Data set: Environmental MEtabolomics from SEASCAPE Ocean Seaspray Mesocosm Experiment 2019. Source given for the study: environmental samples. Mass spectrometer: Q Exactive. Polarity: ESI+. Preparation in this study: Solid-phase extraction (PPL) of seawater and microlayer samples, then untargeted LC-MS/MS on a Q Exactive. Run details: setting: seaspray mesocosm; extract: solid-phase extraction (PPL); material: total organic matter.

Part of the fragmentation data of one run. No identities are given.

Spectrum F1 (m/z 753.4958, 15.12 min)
TOP (above 60% of base peak): [206.477]

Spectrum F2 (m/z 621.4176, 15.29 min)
TOP (above 60% of base peak): [621.440]
MID (5-25%): [621.291 / 621.340]
LOW (below 5%): [621.545]

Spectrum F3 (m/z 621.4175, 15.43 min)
TOP (above 60% of base peak): [621.446]
MID (5-25%): [621.291 / 621.343]
LOW (below 5%): [621.545]

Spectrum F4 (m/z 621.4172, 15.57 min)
TOP (above 60% of base peak): [621.445]
MID (5-25%): [621.291 / 621.343]
LOW (below 5%): [621.545]

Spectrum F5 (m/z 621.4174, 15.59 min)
TOP (above 60% of base peak): [621.443]
MID (5-25%): [621.290 / 621.342]
LOW (below 5%): [621.544]

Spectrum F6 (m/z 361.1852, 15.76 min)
TOP (above 60% of base peak): [284.135]
HIGH (25-60%): [283.131]
MID (5-25%): [174.127 / 224.094 / 225.097 / 240.110 / 241.121 / 241.158 / 316.139 / 329.176 / 343.163]

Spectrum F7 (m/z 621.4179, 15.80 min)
TOP (above 60% of base peak): [621.441]
MID (5-25%): [621.340]
LOW (below 5%): [620.430 / 621.291]

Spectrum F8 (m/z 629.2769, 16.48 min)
TOP (above 60% of base peak): [399.162 / 469.204]
MID (5-25%): [222.133 / 277.069 / 302.102 / 376.144 / 400.165 / 460.190 / 470.217 / 564.872]
LOW (below 5%): [58.996 / 149.097 / 278.073 / 283.098 / 353.172 / 370.918 / 378.370 / 385.073 / 525.021 / 549.431 / 589.513]

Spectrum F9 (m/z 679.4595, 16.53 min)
TOP (above 60% of base peak): [673.670]

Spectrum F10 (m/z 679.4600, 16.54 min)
TOP (above 60% of base peak): [679.493]
MID (5-25%): [679.315 / 679.377 / 679.603]

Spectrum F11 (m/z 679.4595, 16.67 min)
TOP (above 60% of base peak): [679.490]
MID (5-25%): [679.316 / 679.372]
LOW (below 5%): [679.604]

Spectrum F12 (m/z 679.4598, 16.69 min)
TOP (above 60% of base peak): [679.488]
MID (5-25%): [679.316 / 679.371]
LOW (below 5%): [679.604]

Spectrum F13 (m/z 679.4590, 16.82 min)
TOP (above 60% of base peak): [679.492]
MID (5-25%): [679.316 / 679.374 / 679.604]

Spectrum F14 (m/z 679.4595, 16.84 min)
TOP (above 60% of base peak): [679.489]
MID (5-25%): [679.317 / 679.371]

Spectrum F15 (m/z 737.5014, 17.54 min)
TOP (above 60% of base peak): [132.102]

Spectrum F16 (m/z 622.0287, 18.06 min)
TOP (above 60% of base peak): [393.971 / 477.989 / 540.006]
HIGH (25-60%): [289.943 / 331.954 / 351.960 / 413.977 / 415.973 / 455.988 / 475.994 / 558.016]
MID (5-25%): [125.991 / 204.974 / 245.937 / 248.980 / 269.937 / 287.948 / 290.927 / 291.939 / 311.948 / 329.958 / 333.950 / 352.942 / 353.956 / 373.964 / 395.966 / 457.984 / 541.008]

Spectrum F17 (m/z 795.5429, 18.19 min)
TOP (above 60% of base peak): [795.590]
MID (5-25%): [795.360 / 795.440 / 795.727]

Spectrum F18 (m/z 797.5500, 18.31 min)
TOP (above 60% of base peak): [796.592 / 797.595]
MID (5-25%): [796.443 / 797.447]
LOW (below 5%): [796.362]

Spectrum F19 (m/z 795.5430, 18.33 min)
TOP (above 60% of base peak): [795.589]
MID (5-25%): [795.359 / 795.438 / 795.727]

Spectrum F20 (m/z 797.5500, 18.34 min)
TOP (above 60% of base peak): [159.831]

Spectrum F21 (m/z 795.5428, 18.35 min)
TOP (above 60% of base peak): [795.590]
MID (5-25%): [795.360 / 795.439 / 795.728]

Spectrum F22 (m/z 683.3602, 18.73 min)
TOP (above 60% of base peak): [683.361]
HIGH (25-60%): [397.183 / 455.225]
MID (5-25%): [129.058 / 147.068 / 229.143 / 287.185 / 398.187 / 456.228 / 465.245 / 523.288 / 611.304]
LOW (below 5%): [69.068 / 111.047 / 129.048 / 143.073 / 161.081 / 197.120 / 215.127 / 219.101 / 230.147 / 241.105 / 309.168 / 383.166 / 457.232 / 466.249 / 524.290 / 612.308]

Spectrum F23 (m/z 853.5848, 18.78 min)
TOP (above 60% of base peak): [853.641]
HIGH (25-60%): [853.474]
MID (5-25%): [853.382 / 853.789]

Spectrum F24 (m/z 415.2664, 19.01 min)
TOP (above 60% of base peak): [415.263]
LOW (below 5%): [89.059]

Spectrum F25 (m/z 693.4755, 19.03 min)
TOP (above 60% of base peak): [525.288]

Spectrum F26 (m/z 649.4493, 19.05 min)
TOP (above 60% of base peak): [481.260]

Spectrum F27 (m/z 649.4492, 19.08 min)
TOP (above 60% of base peak): [184.074 / 481.265]
HIGH (25-60%): [644.046]

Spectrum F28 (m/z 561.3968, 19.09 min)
TOP (above 60% of base peak): [393.209]

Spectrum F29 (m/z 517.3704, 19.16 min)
TOP (above 60% of base peak): [349.184]

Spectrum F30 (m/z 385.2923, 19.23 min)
TOP (above 60% of base peak): [385.297]
LOW (below 5%): [217.105 / 327.250]

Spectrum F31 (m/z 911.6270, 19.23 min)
TOP (above 60% of base peak): [911.691]
HIGH (25-60%): [911.506]
MID (5-25%): [911.403 / 911.854]

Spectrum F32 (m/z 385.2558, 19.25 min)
TOP (above 60% of base peak): [385.262]
LOW (below 5%): [327.251 / 328.254]

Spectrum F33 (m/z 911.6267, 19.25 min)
TOP (above 60% of base peak): [164.995]

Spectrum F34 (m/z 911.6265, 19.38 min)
TOP (above 60% of base peak): [557.325]

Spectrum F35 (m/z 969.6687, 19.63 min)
TOP (above 60% of base peak): [704.016]

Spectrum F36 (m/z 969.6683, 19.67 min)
TOP (above 60% of base peak): [969.743]
HIGH (25-60%): [969.539]
MID (5-25%): [969.423 / 969.914]

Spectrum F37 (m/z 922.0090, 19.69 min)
TOP (above 60% of base peak): [321.929 / 565.962]
HIGH (25-60%): [247.932 / 250.912 / 319.934 / 341.936 / 433.942 / 453.949 / 545.955 / 678.005 / 790.034]
MID (5-25%): [95.010 / 166.027 / 175.988 / 236.960 / 245.937 / 249.929 / 256.966 / 299.928 / 320.916 / 330.961 / 339.939 / 342.918 / 431.947 / 451.953 / 454.933 / 543.976 / 566.970]

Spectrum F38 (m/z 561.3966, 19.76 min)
TOP (above 60% of base peak): [561.417]
MID (5-25%): [561.289 / 561.330]
LOW (below 5%): [561.505]

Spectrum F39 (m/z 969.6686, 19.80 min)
TOP (above 60% of base peak): [79.012 / 125.873 / 181.841 / 552.700]

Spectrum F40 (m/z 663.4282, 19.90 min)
TOP (above 60% of base peak): [663.455]
MID (5-25%): [663.288 / 663.344]

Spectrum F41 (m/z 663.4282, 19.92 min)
TOP (above 60% of base peak): [663.461]
MID (5-25%): [663.290 / 663.348 / 663.568]

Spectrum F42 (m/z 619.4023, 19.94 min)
TOP (above 60% of base peak): [619.428]
MID (5-25%): [619.278 / 619.326]
LOW (below 5%): [619.527]

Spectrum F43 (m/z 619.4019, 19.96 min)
TOP (above 60% of base peak): [619.425]
MID (5-25%): [619.277 / 619.323]
LOW (below 5%): [619.527]

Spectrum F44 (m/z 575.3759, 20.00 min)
TOP (above 60% of base peak): [233.154]

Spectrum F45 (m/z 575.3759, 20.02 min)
TOP (above 60% of base peak): [233.154]

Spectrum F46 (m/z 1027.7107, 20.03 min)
TOP (above 60% of base peak): [93.872 / 230.923 / 244.836 / 379.243 / 697.964]

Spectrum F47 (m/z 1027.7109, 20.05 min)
TOP (above 60% of base peak): [412.056 / 651.988 / 722.726 / 756.599]

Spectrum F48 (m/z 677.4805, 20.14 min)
TOP (above 60% of base peak): [446.355]

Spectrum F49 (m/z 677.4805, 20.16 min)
TOP (above 60% of base peak): [184.074 / 250.781 / 318.304 / 538.094 / 671.762]

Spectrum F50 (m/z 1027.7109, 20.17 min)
TOP (above 60% of base peak): [206.478]

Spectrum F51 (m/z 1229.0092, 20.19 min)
TOP (above 60% of base peak): [330.906 / 404.903]
HIGH (25-60%): [247.932 / 321.929 / 516.916 / 536.924 / 628.952]
MID (5-25%): [153.986 / 166.027 / 175.988 / 250.913 / 256.966 / 288.001 / 311.884 / 339.943 / 342.920 / 362.927 / 402.906 / 424.908 / 433.948 / 453.948 / 454.939 / 496.912 / 565.967 / 608.944 / 648.961 / 740.980 / 760.988]
